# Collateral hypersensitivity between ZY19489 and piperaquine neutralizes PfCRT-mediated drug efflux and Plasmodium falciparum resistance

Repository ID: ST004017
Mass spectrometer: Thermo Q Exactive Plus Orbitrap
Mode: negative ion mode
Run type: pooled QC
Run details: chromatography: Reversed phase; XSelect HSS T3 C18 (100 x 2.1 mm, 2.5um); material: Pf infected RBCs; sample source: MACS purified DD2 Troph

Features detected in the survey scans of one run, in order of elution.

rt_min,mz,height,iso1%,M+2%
17.92,279.019,8.2e4,-,-
17.93,282.135,3.4e5,14,-
17.93,509.287,3.2e5,27,-
17.93,368.150,1.8e5,-,-
17.93,367.154,1.5e5,-,-
17.93,369.150,9.7e4,-,-
17.93,502.179,9.6e4,-,-
17.93,497.287,8.8e4,-,-
17.93,441.334,4.5e5,24,-
17.93,481.293,1.7e5,21,-
17.93,278.117,1.6e5,-,-
17.93,370.146,1.5e5,-,-
17.93,539.334,1.1e5,22,-
17.93,553.350,7.1e4,-,-
17.95,254.134,9.6e4,-,-
17.96,270.135,4.9e5,13,-
17.96,527.407,3.1e5,31,-
17.96,288.163,2.5e5,-,-
17.96,439.282,2.3e5,24,-
17.96,611.314,2.2e5,26,-
17.96,610.319,2.2e5,-,-
17.96,413.295,2.0e5,-,-
17.96,386.256,2.0e5,23,-
17.96,374.178,2.0e5,-,-
17.96,523.339,1.9e5,29,-
17.96,509.324,1.7e5,32,-
17.96,467.277,1.7e5,-,-
17.96,373.181,1.5e5,-,-
17.96,511.339,1.4e5,24,-
17.96,483.308,1.4e5,25,-
17.96,324.122,1.3e5,-,-
17.96,484.340,1.1e5,34,-
17.96,459.308,1.1e5,24,-
17.96,466.329,1.1e5,-,-
17.96,262.122,1.1e5,-,-
17.96,413.302,8.5e4,-,-
17.96,609.322,8.0e4,-,-
17.96,513.318,7.1e4,-,-
17.96,512.334,7.0e4,-,-
17.96,427.282,7.0e4,-,-
17.97,359.166,6.0e5,11,17
17.97,424.092,3.7e5,17,-
17.97,346.186,3.7e5,10,-
17.97,404.169,3.7e5,11,8
17.97,403.173,3.7e5,12,11
17.97,473.324,3.4e5,28,-
17.97,385.272,3.0e5,21,-
17.97,566.455,2.9e5,33,-
17.97,400.235,2.7e5,24,-
17.97,450.298,2.6e5,25,-
17.97,290.158,2.1e5,13,-
17.97,399.251,1.9e5,21,-
17.97,522.355,1.8e5,28,-
17.97,322.133,1.7e5,-,-
17.97,358.170,1.7e5,-,-
17.97,345.189,1.7e5,-,-
17.97,471.344,1.5e5,24,-
17.97,336.161,1.4e5,17,43
17.97,467.313,1.4e5,24,19
17.97,494.324,1.3e5,24,-
17.97,468.345,1.2e5,-,-
17.97,402.177,1.2e5,-,-
17.97,495.309,1.1e5,-,-
17.97,454.328,1.1e5,26,-
17.97,567.307,1.0e5,33,-
17.97,327.193,9.9e4,-,-
17.97,520.292,9.7e4,43,-
17.97,555.330,9.1e4,-,-
17.97,483.344,9.0e4,-,-
17.97,257.151,9.0e4,-,-
17.97,540.366,8.7e4,26,-
17.97,429.279,8.3e4,-,-
17.97,541.350,8.1e4,-,-
17.97,485.324,7.3e4,-,-
17.97,486.319,7.3e4,-,-
17.97,425.266,7.2e4,-,-
17.97,566.311,7.0e4,-,-
17.98,330.177,4.0e5,-,-
17.98,256.119,3.3e5,15,-
17.98,439.319,2.9e5,26,-
17.98,423.288,2.9e5,22,-
17.98,471.308,1.8e5,27,-
17.98,636.497,1.8e5,44,-
17.98,294.133,1.1e5,-,-
17.98,526.387,9.3e4,-,-
17.98,524.371,8.7e4,-,-
17.98,437.303,8.2e4,-,-
17.98,441.298,8.2e4,-,-
17.99,307.239,9.4e4,-,-
18.01,294.244,1.0e5,-,-
18.02,469.365,1.8e5,31,-
18.02,296.260,1.5e5,17,-
18.02,306.193,1.3e5,-,-
18.02,442.207,8.0e4,-,-
18.03,507.345,4.0e5,26,-
18.03,273.171,7.8e4,-,-
18.03,409.344,7.2e4,-,-
18.04,370.223,1.1e5,-,-
18.04,465.298,9.9e4,28,-
18.04,497.324,9.0e4,26,-
18.04,357.313,8.7e4,-,-
18.05,275.075,1.2e5,-,-
18.05,254.104,9.4e4,-,-
18.05,403.297,9.2e4,28,-
18.07,308.128,6.5e5,14,31
18.07,398.032,3.9e5,10,-
18.07,488.288,1.1e5,-,-
18.07,334.180,9.7e4,-,-
18.07,356.281,9.4e4,-,-
18.07,318.156,8.0e4,-,-
18.07,301.178,7.8e4,-,-
18.07,443.314,7.2e4,-,-
18.08,321.154,1.6e5,-,-
18.08,286.130,1.4e5,-,-
18.08,335.147,1.3e5,-,-
18.08,347.181,1.0e5,-,-
18.08,316.169,9.2e4,25,31
18.08,320.158,7.7e4,-,-
18.08,361.264,7.2e4,-,-
18.09,264.161,3.5e5,17,-
18.09,324.183,2.4e5,18,-
18.09,276.182,8.2e4,-,-
18.10,284.151,1.9e5,-,-
18.11,293.115,2.3e5,19,-
18.11,271.131,1.2e5,-,-
18.11,373.235,9.9e4,-,-
18.11,264.034,7.5e4,-,-
18.12,284.115,1.2e5,-,-
18.14,509.361,2.1e5,28,-
18.14,252.088,1.8e5,13,-
18.14,300.146,9.4e4,-,-
18.15,318.185,1.6e5,24,38
18.15,310.239,1.5e5,19,-
18.16,293.140,2.4e5,17,-
18.18,282.244,2.7e5,18,-
18.18,345.276,1.3e5,-,-
18.21,299.271,3.5e5,-,-
18.21,340.250,1.1e5,22,-
18.21,382.258,9.5e4,-,-
18.21,279.208,7.6e4,-,-
18.22,405.283,6.5e5,12,37
18.22,343.261,5.0e5,20,-
18.22,427.318,1.0e5,29,-
18.22,328.286,9.1e4,-,-
18.22,404.287,7.7e4,-,-
18.23,301.214,2.6e5,16,-
18.23,291.172,9.3e4,-,-
18.23,338.162,7.4e4,-,-
18.23,271.155,6.7e4,-,-
18.24,281.224,8.1e4,-,-
18.25,316.177,4.1e5,17,-
18.25,326.234,2.2e5,23,-
18.25,567.475,1.6e5,34,-
18.25,517.423,1.4e5,28,-
18.25,527.407,1.3e5,31,-
18.25,254.104,1.2e5,-,-
18.25,529.423,1.0e5,33,-
18.25,462.284,9.2e4,-,-
18.25,583.470,9.0e4,-,-
18.25,350.269,8.9e4,-,-
18.25,526.459,8.4e4,-,-
18.25,531.438,6.9e4,-,-
18.25,443.386,2.7e5,26,-
18.25,370.224,2.3e5,20,-
18.25,511.412,2.2e5,36,-
18.25,359.256,2.0e5,-,-
18.25,591.509,2.0e5,34,-
18.25,360.240,1.8e5,-,-
18.25,404.300,1.7e5,-,-
18.25,388.292,1.5e5,-,-
18.25,418.277,1.4e5,-,-
18.25,541.423,1.3e5,-,-
18.25,367.266,1.3e5,-,-
18.25,284.249,1.2e5,-,-
18.25,344.281,1.1e5,-,-
18.25,584.538,1.0e5,30,-
18.25,284.209,1.0e5,-,-
18.25,269.151,9.8e4,-,-
18.25,403.304,9.4e4,-,-
18.25,417.280,9.0e4,-,-
18.25,458.349,9.0e4,-,-
18.25,285.256,8.1e4,-,-
18.25,332.208,7.6e4,-,-
18.25,301.177,7.2e4,-,-
18.26,380.248,2.8e5,16,-
18.26,543.438,1.4e5,30,-
18.26,330.265,7.1e4,-,-
18.26,528.438,6.9e4,-,-
18.27,285.259,1.9e5,-,-
18.28,366.263,6.0e5,-,-
18.28,351.266,5.3e5,27,-
18.28,527.443,3.1e5,31,-
18.28,317.208,3.0e5,17,-
18.28,404.227,1.9e5,-,-
18.28,508.412,1.6e5,27,-
18.28,541.386,1.6e5,-,-
18.28,351.034,1.3e5,-,-
18.28,542.454,1.2e5,30,-
18.28,321.154,1.2e5,-,-
18.28,318.193,1.2e5,-,-
18.28,457.365,1.1e5,-,-
18.28,319.138,9.1e4,-,-
18.28,403.231,8.8e4,-,-
18.28,499.449,8.4e4,-,-
18.28,581.454,8.0e4,-,-
18.28,597.413,7.9e4,-,-
18.29,347.168,4.9e5,-,-
18.29,348.201,4.7e5,13,-
18.29,485.324,4.3e5,26,-
18.29,428.314,3.8e5,25,-
18.29,497.433,3.7e5,25,-
18.29,541.350,3.2e5,29,-
18.29,353.049,3.2e5,22,-
18.29,347.205,2.2e5,-,-
18.29,257.187,1.9e5,-,-
18.29,485.360,1.4e5,-,-
18.29,375.161,1.1e5,-,-
18.29,553.459,1.1e5,-,-
18.29,439.282,1.1e5,-,-
18.29,339.182,1.0e5,-,-
18.29,255.124,1.0e5,-,-
18.29,352.247,7.9e4,-,-
18.29,437.266,6.7e4,-,-
18.30,466.329,2.3e5,29,-
18.30,522.355,2.1e5,34,-
18.30,485.288,1.8e5,27,-
18.30,278.154,7.0e4,-,-
18.31,447.298,1.9e5,24,-
18.31,376.157,1.3e5,-,-
18.31,259.122,7.2e4,-,-
18.32,471.308,1.5e5,23,-
18.32,471.344,1.3e5,25,-
18.32,265.156,6.8e4,-,-
18.32,357.162,6.8e4,-,-
18.33,295.155,1.1e5,-,-
18.34,484.304,2.0e5,24,-
18.34,565.459,1.9e5,30,-
18.34,453.371,7.8e4,-,-
18.34,314.270,7.5e4,-,-
18.35,465.309,1.1e5,-,-
18.35,286.202,1.0e5,-,-
18.36,316.169,9.4e4,-,-
18.36,273.191,9.2e4,-,-
18.36,372.203,8.5e4,-,-
18.36,612.655,7.0e4,78,-
18.37,347.181,2.0e5,-,-
18.37,297.182,1.7e5,-,-
18.37,329.170,1.4e5,-,-
18.37,331.186,7.3e4,-,-
18.37,610.191,6.7e4,-,-
18.41,323.162,8.2e4,-,-
18.41,261.171,6.9e4,-,-
18.42,468.309,6.2e5,22,-
18.42,298.943,6.2e5,-,-
18.42,507.345,4.0e5,29,-
18.42,287.198,1.6e5,-,-
18.42,282.136,1.4e5,-,-
18.42,256.229,1.2e5,-,-
18.42,286.130,7.1e4,-,-
18.43,525.355,6.6e5,28,-
18.43,284.151,4.6e5,13,-
18.43,359.166,4.0e5,13,-
18.43,480.345,3.1e5,28,-
18.43,540.366,2.7e5,26,-
18.43,330.177,2.7e5,-,-
18.43,469.293,2.6e5,26,-
18.43,403.173,2.4e5,-,-
18.43,473.324,2.3e5,27,-
18.43,539.335,1.8e5,30,-
18.43,485.341,1.8e5,-,-
18.43,527.371,1.7e5,25,-
18.43,457.329,1.7e5,26,-
18.43,511.340,1.6e5,-,-
18.43,499.303,1.4e5,-,-
18.43,533.394,1.4e5,27,-
18.43,284.268,1.3e5,-,-
18.43,497.324,1.2e5,31,-
18.43,493.329,1.1e5,31,-
18.43,452.314,1.1e5,-,-
18.43,386.256,1.0e5,-,-
18.43,454.329,9.9e4,-,-
18.43,524.343,9.0e4,-,-
18.43,508.340,8.8e4,-,-
18.43,552.403,8.0e4,-,-
18.43,402.177,8.0e4,-,-
18.43,415.210,7.7e4,-,-
18.43,330.172,7.5e4,-,-
18.43,387.324,7.0e4,-,-
18.43,513.282,6.7e4,-,-
18.44,360.162,5.6e5,12,9
18.44,456.309,4.4e5,24,-
18.44,449.303,2.8e5,26,62
18.44,404.169,2.3e5,-,-
18.44,524.371,1.8e5,31,-
18.44,511.412,1.2e5,37,-
18.44,324.122,1.1e5,-,-
18.44,610.319,1.0e5,-,-
18.44,481.293,9.1e4,-,-
18.44,761.618,9.0e4,-,-
18.44,358.170,8.1e4,-,-
18.44,336.161,7.7e4,-,-
18.44,510.355,7.4e4,-,-
18.44,521.324,6.7e4,-,-
18.44,724.415,6.7e4,-,-
18.45,484.339,1.2e5,-,-
18.45,611.315,8.5e4,-,-
18.45,565.423,7.6e4,-,-
18.45,413.301,7.6e4,-,-
18.46,399.360,1.1e5,-,-
18.47,452.267,5.9e5,25,-
18.47,338.271,5.1e5,21,-
18.47,495.345,4.9e5,26,-
18.47,434.303,3.9e5,32,-
18.47,523.340,3.5e5,-,-
18.47,424.092,2.9e5,-,-
18.47,252.125,2.2e5,-,-
18.47,485.324,2.2e5,-,-
18.47,470.324,1.9e5,-,-
18.47,537.355,1.8e5,20,-
18.47,374.178,1.8e5,-,-
18.47,400.235,1.8e5,-,-
18.47,529.349,1.5e5,29,-
18.47,497.361,1.5e5,30,-
18.47,526.387,1.5e5,31,-
18.47,509.324,1.3e5,25,-
18.47,373.181,1.3e5,-,-
18.47,427.355,1.3e5,-,-
18.47,538.350,1.2e5,-,-
18.47,482.361,1.1e5,-,-
18.47,495.309,9.3e4,-,-
18.47,553.350,8.8e4,-,-
18.47,483.308,8.3e4,-,-
18.47,441.298,7.5e4,-,-
18.47,566.454,7.2e4,-,-
18.47,513.355,7.0e4,-,-
18.48,538.387,1.4e5,28,-
18.48,303.193,1.2e5,-,-
18.48,512.371,9.0e4,-,-
18.48,542.382,7.1e4,-,-
18.49,267.172,2.1e5,-,-
18.49,489.296,1.2e5,-,-
18.51,274.167,6.5e5,16,-
18.51,481.329,2.5e5,23,-
18.51,364.196,1.4e5,-,-
18.51,363.200,8.2e4,-,-
18.52,364.160,9.1e4,-,-
18.52,260.187,8.1e4,-,-
18.53,345.189,6.0e5,11,28
18.53,441.334,3.9e5,31,-
18.53,455.350,3.4e5,26,-
18.53,483.345,3.1e5,23,-
18.53,260.151,2.0e5,-,-
18.53,321.183,1.6e5,-,-
18.53,555.330,1.5e5,-,-
18.53,322.164,1.4e5,-,-
18.53,539.371,1.3e5,-,-
18.53,555.366,1.3e5,-,-
18.53,384.276,8.7e4,-,-
18.53,466.282,8.4e4,-,-
18.53,344.193,8.0e4,-,-
18.53,430.204,7.6e4,-,-
18.53,360.201,7.1e4,-,-
18.54,402.212,4.1e5,16,-
18.54,401.216,2.0e5,-,-
18.54,301.214,1.8e5,-,-
18.54,356.281,1.8e5,-,-
18.54,499.449,9.2e4,-,-
18.55,593.382,1.9e5,31,-
18.55,362.198,1.6e5,-,-
18.55,278.153,1.4e5,-,-
18.55,271.167,1.3e5,-,-
18.55,324.255,8.0e4,-,-
18.55,359.183,8.0e4,-,-
18.55,339.193,7.8e4,-,-
18.55,250.158,7.6e4,-,-
18.55,495.326,7.3e4,-,-
18.56,331.180,9.9e4,-,-
18.56,539.424,8.4e4,-,-
18.56,306.185,7.6e4,-,-
18.57,252.197,3.2e5,17,-
18.57,369.277,2.8e5,23,-
18.57,367.297,2.7e5,22,-
18.57,453.444,2.4e5,29,-
18.57,481.310,2.2e5,27,-
18.57,328.286,1.9e5,21,-
18.57,358.278,1.9e5,-,-
18.57,348.182,1.9e5,24,-
18.57,525.409,1.6e5,-,-
18.57,327.266,1.6e5,-,-
18.57,333.196,1.2e5,-,-
18.57,406.280,1.1e5,-,-
18.57,312.146,1.1e5,-,-
18.57,320.151,1.0e5,-,-
18.57,314.179,8.5e4,-,-
18.57,468.345,7.9e4,-,-
18.57,354.157,7.8e4,-,-
18.57,352.250,6.9e4,-,-
18.58,451.319,1.8e5,22,-
18.58,468.309,1.7e5,-,-
18.58,340.286,1.6e5,-,-
